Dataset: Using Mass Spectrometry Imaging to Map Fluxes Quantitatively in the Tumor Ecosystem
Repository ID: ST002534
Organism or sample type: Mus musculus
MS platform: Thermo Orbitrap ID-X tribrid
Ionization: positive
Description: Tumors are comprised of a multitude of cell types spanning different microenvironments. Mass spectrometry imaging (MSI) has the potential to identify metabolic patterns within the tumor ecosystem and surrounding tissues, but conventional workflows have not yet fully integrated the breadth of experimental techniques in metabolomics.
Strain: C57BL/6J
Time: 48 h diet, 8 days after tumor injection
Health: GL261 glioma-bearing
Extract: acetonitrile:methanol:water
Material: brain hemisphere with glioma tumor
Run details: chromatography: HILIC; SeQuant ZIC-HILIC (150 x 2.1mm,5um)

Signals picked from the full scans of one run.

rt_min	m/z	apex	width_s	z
13.11	560.810	7.6e3	27	-
13.11	99.055	4.5e3	16	-
13.11	534.829	3.2e3	19	-
13.11	874.757	2.7e3	19	-
13.14	234.913	4.0e4	17	-
13.14	706.793	6.5e3	23	-
13.14	261.121	6.3e3	27	-
13.14	234.073	6.0e3	12	-
13.14	277.089	4.2e3	19	-
13.14	582.792	2.7e3	19	-
13.14	750.756	2.5e3	21	-
13.14	733.792	2.5e3	15	-
13.17	213.073	4.2e4	21	1
13.17	220.932	3.8e4	25	-
13.17	299.959	7.4e3	35	-
13.17	550.838	4.6e3	17	-
13.17	618.811	4.3e3	10	-
13.17	780.802	4.3e3	9	-
13.17	281.948	4.0e3	31	-
13.17	299.110	3.8e3	17	-
13.17	671.793	3.6e3	17	-
13.17	243.920	2.8e3	23	-
13.17	629.800	2.1e3	17	-
13.20	242.913	2.6e4	25	-
13.20	234.911	2.3e4	9	-
13.20	264.895	1.7e4	23	-
13.20	454.846	1.3e4	25	-
13.20	128.947	9.2e3	13	-
13.20	446.836	7.5e3	13	-
13.20	424.855	6.4e3	6	1
13.20	603.820	6.1e3	17	-
13.20	581.839	5.8e3	15	-
13.20	208.935	5.2e3	13	-
13.20	264.893	5.0e3	23	-
13.20	128.944	4.7e3	7	-
13.20	274.898	4.7e3	9	-
13.20	587.810	4.1e3	17	-
13.20	326.867	4.0e3	19	-
13.20	477.847	3.7e3	15	-
13.20	833.783	3.7e3	11	-
13.20	687.802	3.5e3	13	-
13.20	359.888	3.1e3	19	-
13.20	244.921	2.7e3	21	-
13.20	199.956	2.5e3	117	-
13.23	340.876	4.7e4	15	-
13.23	370.863	2.0e4	23	-
13.23	173.478	1.7e4	19	-
13.23	476.828	1.1e4	25	-
13.23	538.828	1.1e4	25	-
13.23	822.794	8.0e3	15	-
13.23	435.855	7.6e3	13	-
13.23	666.775	6.5e3	23	-
13.23	541.820	6.0e3	15	-
13.23	707.812	4.9e3	15	-
13.23	128.945	4.4e3	19	-
13.23	691.801	3.4e3	15	-
13.23	844.776	3.0e3	13	-
13.23	324.878	2.7e3	25	-
13.23	96.957	2.7e3	17	-
13.23	744.783	2.5e3	11	-
13.23	852.775	2.5e3	19	-
13.23	137.071	2.0e3	21	-
13.23	791.793	1.9e3	11	-
13.27	208.939	5.5e4	15	-
13.27	402.883	5.1e4	15	1
13.27	318.900	4.3e4	13	-
13.27	508.847	3.9e4	15	1
13.27	486.865	3.0e4	15	-
13.27	552.811	3.0e4	15	-
13.27	202.925	2.2e4	33	-
13.27	698.793	1.6e4	15	-
13.27	252.928	1.2e4	15	-
13.27	716.830	1.1e4	15	-
13.27	636.793	1.1e4	15	-
13.27	548.865	1.0e4	13	-
13.27	738.812	1.0e4	15	-
13.27	123.964	1.0e4	33	-
13.27	622.811	8.6e3	25	-
13.27	464.883	7.6e3	17	-
13.27	129.956	7.2e3	21	-
13.27	202.921	7.1e3	15	-
13.27	95.060	6.6e3	9	-
13.27	592.804	6.6e3	13	-
13.27	718.802	5.8e3	11	-
13.27	782.776	5.3e3	13	-
13.27	526.883	5.2e3	13	-
13.27	123.080	5.1e3	25	-
13.27	884.794	5.1e3	13	-
13.27	623.830	5.1e3	13	-
13.27	319.895	5.0e3	19	-
13.27	645.812	5.0e3	13	-
13.27	158.154	4.9e3	11	-
13.27	432.838	4.8e3	19	-
13.27	123.100	4.5e3	13	-
13.27	257.948	4.3e3	33	-
13.27	354.895	3.7e3	15	-
13.27	466.842	3.2e3	13	-
13.27	374.858	3.2e3	13	-
13.27	180.964	3.1e3	21	-
13.27	203.955	2.9e3	21	-
